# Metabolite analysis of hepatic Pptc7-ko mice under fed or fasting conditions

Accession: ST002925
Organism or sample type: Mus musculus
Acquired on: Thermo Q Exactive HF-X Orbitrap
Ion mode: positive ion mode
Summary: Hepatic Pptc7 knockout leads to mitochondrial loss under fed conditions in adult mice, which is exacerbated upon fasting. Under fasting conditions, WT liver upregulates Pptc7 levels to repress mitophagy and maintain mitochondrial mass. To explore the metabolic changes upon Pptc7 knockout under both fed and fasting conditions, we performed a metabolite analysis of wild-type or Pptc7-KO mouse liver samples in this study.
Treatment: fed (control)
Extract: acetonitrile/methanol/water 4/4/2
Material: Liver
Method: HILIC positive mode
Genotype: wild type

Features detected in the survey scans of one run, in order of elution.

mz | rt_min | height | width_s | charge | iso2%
539.256 | 10.61 | 1.1e6 | 4 | 1 | -
301.096 | 10.61 | 1.1e6 | 3 | - | -
789.166 | 10.61 | 1.0e6 | 3 | 1 | -
349.099 | 10.61 | 9.6e5 | 3 | - | -
519.223 | 10.61 | 7.8e5 | 3 | 1 | -
119.058 | 10.61 | 6.5e5 | 3 | - | -
277.096 | 10.61 | 6.1e5 | 5 | - | -
291.098 | 10.61 | 5.3e5 | 3 | - | -
420.107 | 10.61 | 5.1e5 | 3 | - | -
185.098 | 10.61 | 4.9e5 | 3 | - | -
601.244 | 10.61 | 4.1e5 | 3 | - | -
255.083 | 10.61 | 4.0e5 | 5 | - | -
101.035 | 10.61 | 3.4e5 | 3 | - | -
604.042 | 10.61 | 3.4e5 | 3 | - | -
582.060 | 10.62 | 3.1e6 | 4 | 1 | -
92.017 | 10.62 | 1.8e6 | 4 | - | -
274.110 | 10.62 | 6.1e5 | 4 | - | -
111.027 | 10.62 | 5.7e5 | 4 | - | -
871.186 | 10.62 | 4.2e5 | 3 | - | -
275.135 | 10.62 | 3.5e5 | 3 | - | -
166.086 | 10.63 | 4.3e6 | 6 | 1 | -
269.116 | 10.63 | 3.8e6 | 3 | 1 | 8
136.062 | 10.63 | 2.9e6 | 5 | - | -
349.117 | 10.63 | 2.3e6 | 5 | 1 | -
212.095 | 10.63 | 1.8e6 | 7 | 1 | -
151.053 | 10.63 | 1.6e6 | 4 | - | -
849.205 | 10.63 | 1.1e6 | 3 | 1 | -
348.070 | 10.63 | 1.0e6 | 5 | - | -
579.261 | 10.63 | 9.6e5 | 3 | 1 | -
188.004 | 10.63 | 8.0e5 | 3 | - | -
246.144 | 10.63 | 5.8e5 | 5 | - | -
100.076 | 10.63 | 4.6e5 | 7 | - | -
401.214 | 10.63 | 4.6e5 | 6 | - | -
772.473 | 10.63 | 3.7e5 | 3 | - | -
318.191 | 10.63 | 3.5e5 | 4 | - | -
180.088 | 10.63 | 3.4e5 | 3 | - | -
161.092 | 10.64 | 3.4e6 | 3 | 1 | -
227.102 | 10.64 | 3.1e6 | 4 | - | -
215.102 | 10.64 | 2.8e6 | 4 | 1 | -
368.111 | 10.64 | 1.4e6 | 3 | - | -
717.107 | 10.64 | 1.1e6 | 3 | - | -
273.108 | 10.64 | 1.0e6 | 4 | - | -
182.084 | 10.64 | 8.5e5 | 3 | - | -
247.094 | 10.64 | 6.6e5 | 4 | - | -
288.253 | 10.64 | 6.0e5 | 6 | - | -
157.061 | 10.64 | 5.6e5 | 10 | - | -
175.107 | 10.64 | 3.4e5 | 9 | - | -
919.197 | 10.64 | 3.4e5 | 2 | - | -
309.128 | 10.65 | 4.3e6 | 3 | 1 | -
344.090 | 10.65 | 1.8e6 | 3 | 1 | -
897.214 | 10.65 | 9.9e5 | 3 | 1 | -
132.066 | 10.65 | 9.9e5 | 5 | - | -
266.123 | 10.65 | 7.5e5 | 4 | - | -
291.119 | 10.65 | 6.7e5 | 3 | - | -
174.087 | 10.65 | 5.7e5 | 5 | - | -
164.092 | 10.65 | 4.3e5 | 5 | - | -
180.123 | 10.65 | 3.8e5 | 7 | - | -
630.070 | 10.66 | 3.2e6 | 3 | 1 | -
144.065 | 10.66 | 2.8e6 | 4 | 1 | -
405.009 | 10.66 | 2.2e6 | 3 | - | -
96.045 | 10.66 | 1.1e6 | 4 | - | -
168.065 | 10.66 | 1.0e6 | 3 | - | -
126.055 | 10.66 | 9.0e5 | 5 | - | -
422.035 | 10.66 | 8.6e5 | 4 | - | -
625.115 | 10.66 | 8.0e5 | 3 | - | -
867.161 | 10.66 | 7.4e5 | 3 | - | -
318.165 | 10.66 | 7.0e5 | 3 | - | -
111.092 | 10.66 | 6.7e5 | 34 | - | -
315.129 | 10.66 | 6.3e5 | 2 | - | -
597.218 | 10.66 | 5.8e5 | 2 | - | -
426.991 | 10.66 | 4.0e5 | 3 | - | -
559.094 | 10.66 | 4.0e5 | 5 | - | -
652.052 | 10.66 | 3.8e5 | 3 | - | -
97.029 | 10.66 | 3.6e5 | 3 | - | -
470.143 | 10.67 | 1.8e6 | 6 | 1 | -
190.126 | 10.67 | 1.2e6 | 7 | - | -
386.068 | 10.67 | 1.0e6 | 3 | - | -
937.153 | 10.67 | 9.8e5 | 3 | 1 | -
76.022 | 10.67 | 8.8e5 | 3 | - | -
98.060 | 10.67 | 5.8e5 | 4 | - | -
535.163 | 10.67 | 4.9e5 | 3 | - | -
247.165 | 10.67 | 4.6e5 | 7 | - | -
322.069 | 10.67 | 4.5e5 | 6 | - | -
754.157 | 10.68 | 1.2e6 | 4 | - | -
712.092 | 10.68 | 4.1e5 | 3 | - | -
308.441 | 10.69 | 1.3e6 | 5 | - | -
146.959 | 10.69 | 1.2e6 | 3 | - | -
307.736 | 10.69 | 1.2e6 | 4 | - | -
177.033 | 10.69 | 8.7e5 | 5 | - | -
129.953 | 10.69 | 6.8e5 | 3 | - | -
142.032 | 10.70 | 1.7e6 | 5 | - | -
245.059 | 10.70 | 1.6e6 | 5 | - | -
306.075 | 10.70 | 1.2e6 | 6 | - | -
308.374 | 10.70 | 4.0e5 | 5 | - | -
125.071 | 10.71 | 1.4e6 | 6 | - | -
80.050 | 10.71 | 1.0e6 | 7 | - | -
116.017 | 10.71 | 8.0e5 | 4 | - | -
306.771 | 10.71 | 6.3e5 | 5 | - | -
146.641 | 10.71 | 6.3e5 | 5 | - | -
309.419 | 10.71 | 6.1e5 | 5 | - | -
130.414 | 10.71 | 3.7e5 | 6 | - | -
172.073 | 10.71 | 3.6e5 | 6 | - | -
162.022 | 10.72 | 3.7e6 | 5 | - | -
102.055 | 10.72 | 2.9e6 | 6 | - | -
291.064 | 10.72 | 2.2e6 | 5 | - | -
76.022 | 10.72 | 2.1e6 | 5 | - | -
147.514 | 10.72 | 6.8e5 | 5 | - | -
144.011 | 10.72 | 4.8e5 | 5 | - | -
131.047 | 10.73 | 1.4e6 | 5 | - | -
613.158 | 10.73 | 1.4e6 | 4 | 1 | -
290.080 | 10.73 | 1.3e6 | 5 | - | -
653.121 | 10.73 | 6.3e5 | 5 | - | -
340.081 | 10.73 | 5.7e5 | 5 | - | -
112.040 | 10.73 | 5.1e5 | 5 | - | -
225.053 | 10.73 | 4.1e5 | 8 | - | -
356.075 | 10.73 | 3.5e5 | 6 | - | -
88.022 | 10.73 | 3.4e5 | 5 | - | -
768.121 | 10.74 | 3.6e6 | 4 | 1 | -
346.046 | 10.74 | 2.3e6 | 6 | 1 | -
637.156 | 10.74 | 1.5e6 | 5 | - | -
203.139 | 10.74 | 5.7e5 | 6 | - | -
85.042 | 10.74 | 4.5e5 | 4 | - | -
307.804 | 10.74 | 4.0e5 | 5 | - | -
218.138 | 10.75 | 1.1e6 | 8 | - | -
809.522 | 10.75 | 9.3e5 | 5 | 1 | -
659.138 | 10.75 | 6.0e5 | 6 | - | -
357.165 | 10.76 | 9.3e5 | 4 | - | -
169.058 | 10.77 | 2.4e6 | 4 | - | -
84.081 | 10.77 | 3.4e5 | 7 | - | -
190.118 | 10.78 | 3.9e6 | 3 | 1 | -
106.087 | 10.78 | 3.8e6 | 8 | - | -
275.160 | 10.78 | 3.5e6 | 4 | 1 | -
189.087 | 10.78 | 3.2e6 | 3 | - | -
88.076 | 10.78 | 2.9e6 | 8 | - | -
100.087 | 10.78 | 2.7e6 | 6 | - | -
74.097 | 10.78 | 1.9e6 | 11 | - | -
162.112 | 10.78 | 1.4e6 | 5 | - | -
120.102 | 10.78 | 1.3e6 | 4 | - | -
205.082 | 10.78 | 1.3e6 | 4 | - | -
173.092 | 10.78 | 1.2e6 | 3 | - | -
352.054 | 10.78 | 8.8e5 | 5 | - | -
197.103 | 10.78 | 7.1e5 | 4 | - | -
269.149 | 10.78 | 6.6e5 | 5 | - | -
241.049 | 10.78 | 6.5e5 | 3 | - | -
166.053 | 10.78 | 5.2e5 | 9 | - | -
255.064 | 10.78 | 5.1e5 | 3 | - | -
330.263 | 10.78 | 3.8e5 | 4 | - | -
234.097 | 10.78 | 3.6e5 | 4 | - | -
248.149 | 10.78 | 3.6e5 | 3 | - | -
104.071 | 10.79 | 2.2e6 | 2 | - | -
133.074 | 10.79 | 1.4e6 | 3 | - | -
86.097 | 10.79 | 1.0e6 | 9 | - | -
721.506 | 10.79 | 9.7e5 | 4 | 1 | -
620.099 | 10.79 | 7.3e5 | 3 | - | -
327.154 | 10.79 | 5.7e5 | 3 | - | -
127.087 | 10.79 | 5.4e5 | 7 | - | -
708.511 | 10.79 | 5.3e5 | 3 | 1 | -
460.269 | 10.79 | 4.8e5 | 3 | - | -
212.100 | 10.79 | 4.6e5 | 3 | - | -
460.087 | 10.79 | 4.3e5 | 3 | - | -
473.264 | 10.79 | 3.9e5 | 6 | - | -
174.149 | 10.79 | 3.7e5 | 31 | - | -
375.053 | 10.79 | 3.4e5 | 3 | - | -
150.094 | 10.80 | 2.9e6 | 10 | - | -
222.055 | 10.80 | 9.2e5 | 6 | - | -
90.092 | 10.81 | 8.7e5 | 27 | - | -
104.993 | 10.81 | 4.8e5 | 5 | - | -
87.044 | 10.81 | 1.5e6 | 4 | - | -
218.113 | 10.81 | 1.2e6 | 4 | - | -
808.538 | 10.81 | 6.4e5 | 3 | 1 | -
177.039 | 10.81 | 6.3e5 | 3 | - | -
370.097 | 10.81 | 5.4e5 | 4 | - | -
381.158 | 10.81 | 5.2e5 | 9 | - | -
128.082 | 10.82 | 4.1e6 | 4 | 1 | -
386.217 | 10.82 | 2.9e6 | 5 | 1 | -
130.061 | 10.82 | 2.1e6 | 4 | - | -
314.159 | 10.82 | 1.7e6 | 7 | 1 | -
224.069 | 10.82 | 9.9e5 | 4 | - | -
263.171 | 10.82 | 6.0e5 | 3 | - | -
396.168 | 10.82 | 5.3e5 | 3 | - | -
348.201 | 10.82 | 3.5e5 | 4 | - | -
163.071 | 10.83 | 2.9e6 | 4 | 1 | -
97.029 | 10.83 | 2.0e6 | 2 | - | -
380.154 | 10.83 | 1.0e6 | 7 | - | -
611.025 | 10.83 | 9.7e5 | 6 | - | -
145.660 | 10.83 | 7.4e5 | 3 | - | -
874.144 | 10.83 | 6.8e5 | 3 | - | -
111.056 | 10.83 | 6.8e5 | 5 | - | -
713.130 | 10.83 | 4.6e5 | 3 | - | -
305.134 | 10.83 | 3.7e5 | 3 | - | -
347.155 | 10.84 | 1.1e6 | 3 | - | -
146.526 | 10.84 | 7.3e5 | 4 | - | -
605.017 | 10.84 | 4.1e5 | 4 | - | -
97.029 | 10.85 | 2.8e6 | 3 | - | -
148.502 | 10.85 | 8.7e5 | 3 | - | -
147.620 | 10.85 | 8.6e5 | 3 | - | -
332.156 | 10.85 | 6.5e5 | 4 | - | -
766.516 | 10.85 | 4.4e5 | 5 | 1 | -
261.126 | 10.85 | 4.4e5 | 14 | - | -
251.123 | 10.85 | 3.4e5 | 7 | - | -
